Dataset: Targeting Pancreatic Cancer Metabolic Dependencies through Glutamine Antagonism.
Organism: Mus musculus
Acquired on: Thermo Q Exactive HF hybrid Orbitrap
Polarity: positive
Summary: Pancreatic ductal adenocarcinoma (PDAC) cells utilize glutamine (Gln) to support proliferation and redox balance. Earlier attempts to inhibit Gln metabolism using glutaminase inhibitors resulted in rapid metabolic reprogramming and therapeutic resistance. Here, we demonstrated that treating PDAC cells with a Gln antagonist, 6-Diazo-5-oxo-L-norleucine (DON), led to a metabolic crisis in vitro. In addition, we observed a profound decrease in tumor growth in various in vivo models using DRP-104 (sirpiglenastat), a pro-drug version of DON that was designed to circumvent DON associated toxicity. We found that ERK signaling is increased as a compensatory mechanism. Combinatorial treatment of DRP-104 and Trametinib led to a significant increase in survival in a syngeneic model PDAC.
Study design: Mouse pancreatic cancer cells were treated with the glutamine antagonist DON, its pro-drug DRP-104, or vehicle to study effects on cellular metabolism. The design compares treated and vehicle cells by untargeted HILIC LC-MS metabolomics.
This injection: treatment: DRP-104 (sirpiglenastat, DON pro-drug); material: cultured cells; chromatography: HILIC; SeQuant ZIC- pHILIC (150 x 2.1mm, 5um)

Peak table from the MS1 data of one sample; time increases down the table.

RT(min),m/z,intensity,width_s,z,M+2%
6.79,280.120,4.7e4,14,-,-
6.79,119.073,4.3e4,7,-,-
6.79,183.076,3.8e4,15,-,-
6.79,244.133,3.8e4,25,-,-
6.79,195.122,3.7e4,80,-,-
6.79,97.076,3.7e4,10,-,-
6.81,212.039,2.2e5,21,-,-
6.81,131.049,2.0e5,17,-,-
6.81,88.076,1.0e5,20,-,-
6.81,178.117,8.5e4,13,-,-
6.81,199.116,8.4e4,15,-,-
6.81,129.078,8.1e4,13,-,-
6.81,786.652,7.4e4,72,-,-
6.81,128.107,5.2e4,14,-,-
6.81,255.144,5.1e4,19,-,-
6.81,121.860,4.9e4,19,-,-
6.81,750.625,4.8e4,33,-,-
6.81,294.154,4.7e4,24,-,-
6.81,166.163,4.5e4,14,-,-
6.81,156.065,4.5e4,48,-,-
6.81,208.063,4.3e4,17,-,-
6.81,798.538,4.1e4,26,-,-
6.81,216.620,3.6e4,32,-,-
6.81,210.050,3.6e4,16,-,-
6.84,787.665,2.0e5,199,-,-
6.84,121.871,2.0e5,11,-,-
6.84,137.016,2.0e5,6,-,-
6.84,152.107,1.9e5,20,-,-
6.84,158.090,1.5e5,19,-,-
6.84,140.079,1.4e5,19,-,-
6.84,487.401,1.3e5,22,-,-
6.84,107.049,1.3e5,21,-,-
6.84,120.057,1.2e5,11,-,-
6.84,300.288,1.2e5,41,-,-
6.84,212.152,1.1e5,19,-,-
6.84,110.078,9.5e4,14,-,-
6.84,120.105,7.5e4,10,-,-
6.84,167.083,7.4e4,17,-,-
6.84,121.842,5.8e4,28,-,-
6.84,120.128,4.9e4,13,-,-
